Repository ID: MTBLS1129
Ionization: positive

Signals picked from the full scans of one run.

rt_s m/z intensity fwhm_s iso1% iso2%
364 337.103 5.0e3 15 - -
364 217.104 3.7e3 4 - -
364 330.336 7.9e3 3 24 -
365 61.008 8.4e3 126 - -
365 125.087 4.5e3 4 - -
365 229.142 4.1e3 3 - -
365 605.549 7.1e3 15 - -
366 255.944 1.2e4 17 - -
366 786.596 4.0e3 7 - -
366 125.083 4.6e3 4 - -
366 256.954 3.2e3 2 - -
367 606.550 3.1e3 14 24 -
367 354.286 3.0e3 13 - -
367 235.169 8.0e3 3 - -
368 232.927 5.9e3 4 - -
368 508.336 1.1e4 5 26 -
368 528.309 3.5e3 3 - -
368 273.650 3.2e3 3 - -
368 272.933 6.7e3 5 - -
368 286.310 4.9e3 3 22 -
369 246.623 9.2e3 3 - -
369 476.275 6.6e3 4 25 -
369 492.237 5.2e3 4 - -
369 449.196 4.2e3 3 20 -
369 570.356 6.8e3 4 31 -
369 476.268 6.0e3 2 - -
369 546.356 4.7e3 3 31 -
369 301.073 4.1e3 37 - -
370 240.099 1.4e4 4 - -
370 496.743 1.3e4 2 - -
370 268.660 1.1e4 4 - -
370 534.292 9.8e3 3 27 11
370 336.221 9.7e3 3 19 -
370 478.330 9.5e3 4 29 -
370 603.298 8.6e3 3 34 -
370 301.634 8.2e3 3 39 -
370 515.817 6.5e3 3 32 -
370 459.244 6.0e3 3 - -
370 295.194 4.9e3 3 - -
370 340.319 4.6e3 3 38 -
370 335.188 4.4e3 4 - -
370 518.553 3.5e3 2 - -
370 665.262 3.2e3 3 - -
370 317.176 3.1e3 4 - -
370 276.654 1.4e4 4 28 -
370 597.282 1.4e4 3 32 -
370 564.311 7.0e3 4 - -
370 459.250 6.3e3 2 - -
370 125.082 4.3e3 2 - -
370 318.117 4.1e3 4 - -
370 586.306 3.1e3 3 - -
371 291.232 6.1e3 3 - -
371 318.625 4.3e3 4 - -
372 133.063 4.1e3 58 - -
372 237.002 3.9e3 7 - -
373 332.330 3.9e3 3 - -
373 149.081 3.9e3 32 - -
373 125.085 4.7e3 7 - -
373 232.927 5.5e3 4 - -
373 168.024 3.6e3 29 - -
374 478.321 6.7e3 3 - -
374 126.994 4.3e3 4 - -
374 359.190 3.7e3 3 - -
374 282.903 4.3e3 14 - -
374 285.221 3.5e3 3 - -
374 303.231 1.7e4 3 25 -
374 218.151 3.8e3 2 - -
374 337.272 2.9e3 3 - -
375 256.954 3.1e3 8 - -
375 225.911 5.7e3 11 - -
375 236.999 3.6e3 3 - -
375 796.540 1.1e4 3 47 13
375 605.552 5.8e3 5 - -
375 126.989 4.2e3 3 - -
375 292.653 1.1e4 2 31 -
375 600.348 4.9e3 3 - -
376 757.467 1.2e4 4 39 11
376 329.208 3.8e3 3 - -
376 736.514 3.1e3 3 - -
376 291.252 1.6e4 3 17 -
376 336.309 1.4e4 3 19 -
376 247.125 1.3e4 3 - -
376 255.628 1.3e4 3 21 -
376 316.229 1.1e4 4 19 -
376 490.224 8.3e3 3 30 -
376 538.244 7.9e3 3 36 -
376 568.337 7.5e3 3 30 -
376 380.336 5.6e3 3 - -
376 288.600 4.7e3 2 - -
376 555.234 4.6e3 3 - -
376 265.596 3.7e3 3 - -
376 560.222 3.7e3 2 - -
376 729.415 3.3e3 4 - -
376 234.040 3.2e3 18 - -
376 375.206 3.2e3 2 - -
376 467.205 3.0e3 3 - -
377 335.278 2.0e4 3 - -
377 473.266 8.8e3 2 47 -
377 282.277 5.5e3 3 - -
377 151.096 5.5e3 2 - -
377 454.679 4.4e3 2 - -
377 691.461 4.1e3 4 - -
377 510.211 3.7e3 3 - -
377 282.281 6.0e3 4 - -
377 450.356 3.9e3 2 - -
377 945.520 2.9e3 3 50 -
377 431.182 2.9e3 3 - -
377 513.263 1.3e4 2 40 -
377 366.337 1.1e4 3 26 -
377 259.147 6.5e3 5 - -
377 472.215 4.9e3 4 - -
377 433.235 4.8e3 3 - -
377 505.276 4.7e3 3 71 -
377 692.486 3.9e3 5 37 -
377 540.316 3.5e3 1 - -
377 664.725 3.4e3 3 - -
378 486.300 1.0e4 3 67 -
378 105.110 6.0e3 7 - -
378 752.940 5.0e3 3 45 -
378 472.769 4.0e3 3 - -
378 463.762 3.7e3 3 57 -
378 474.747 3.6e3 3 - -
378 987.568 1.7e4 3 46 -
378 647.435 6.9e3 4 - -
378 730.404 3.6e3 3 44 -
378 218.983 3.1e3 3 - -
378 544.778 2.9e3 4 - -
378 259.658 2.0e4 3 39 -
378 177.957 1.5e4 5 - -
378 289.177 1.5e4 4 46 -
378 502.104 1.2e4 2 - -
378 598.277 1.2e4 5 20 -
378 602.273 1.0e4 4 - -
378 685.390 4.7e3 4 - -
378 275.634 4.7e3 4 - -
378 260.658 4.6e3 4 - -
378 570.263 4.4e3 4 - -
378 783.966 3.9e3 3 80 -
378 993.125 3.9e3 2 - -
378 792.436 3.8e3 3 - -
378 327.121 3.6e3 6 - -
378 926.515 3.4e3 3 - -
378 343.195 3.1e3 4 - -
379 259.661 2.1e4 4 - -
379 524.300 2.1e4 3 38 -
379 515.545 2.0e4 3 - -
379 269.647 1.8e4 3 - -
379 797.476 1.7e4 3 78 -
379 754.990 1.6e4 3 101 -
379 557.799 1.6e4 3 46 -
379 565.783 1.2e4 3 58 -
379 805.465 1.2e4 3 76 -
379 258.643 1.2e4 4 - -
379 374.187 1.1e4 3 43 -
379 534.790 1.1e4 4 27 15
379 502.348 9.6e3 4 - -
379 805.963 9.6e3 3 50 -
379 482.738 8.8e3 4 44 -
379 342.336 7.8e3 3 19 -
379 522.796 7.7e3 3 34 -
379 268.318 6.1e3 4 - -
379 521.638 6.0e3 3 64 -
379 310.629 5.9e3 4 - -
379 997.679 5.0e3 3 58 -
379 140.544 4.8e3 4 - -
379 296.055 4.5e3 4 - -
379 485.776 4.4e3 3 - -
379 159.947 4.4e3 4 - -
379 317.610 4.3e3 6 - -
379 136.930 4.2e3 4 - -
379 564.773 4.1e3 3 - -
379 326.111 3.8e3 4 51 -
379 516.049 3.3e3 2 - -
379 278.167 3.2e3 3 - -
379 275.134 3.2e3 3 - -
379 773.964 3.1e3 3 85 -
379 200.973 3.1e3 5 - -
379 301.635 2.0e4 5 40 -
379 318.615 1.1e4 4 28 -
379 351.202 1.1e4 3 68 -
379 525.299 9.9e3 3 46 -
379 788.982 8.6e3 3 95 -
379 297.147 8.5e3 3 35 -
379 444.366 7.0e3 3 33 -
379 557.288 6.9e3 3 - -
379 641.364 6.0e3 4 41 -
379 543.274 5.7e3 4 58 -
379 503.351 5.5e3 3 - -
379 148.533 5.2e3 4 - -
379 796.972 5.2e3 3 - -
379 291.617 5.2e3 4 - -
379 302.635 5.1e3 4 - -
379 336.220 5.0e3 3 - -
379 298.144 4.3e3 4 - -
379 314.027 4.2e3 3 - -
379 290.175 3.7e3 3 - -
379 552.264 3.5e3 4 - -
379 844.939 3.1e3 3 87 -
379 603.407 1.0e4 3 - -
379 277.665 1.0e4 5 37 -
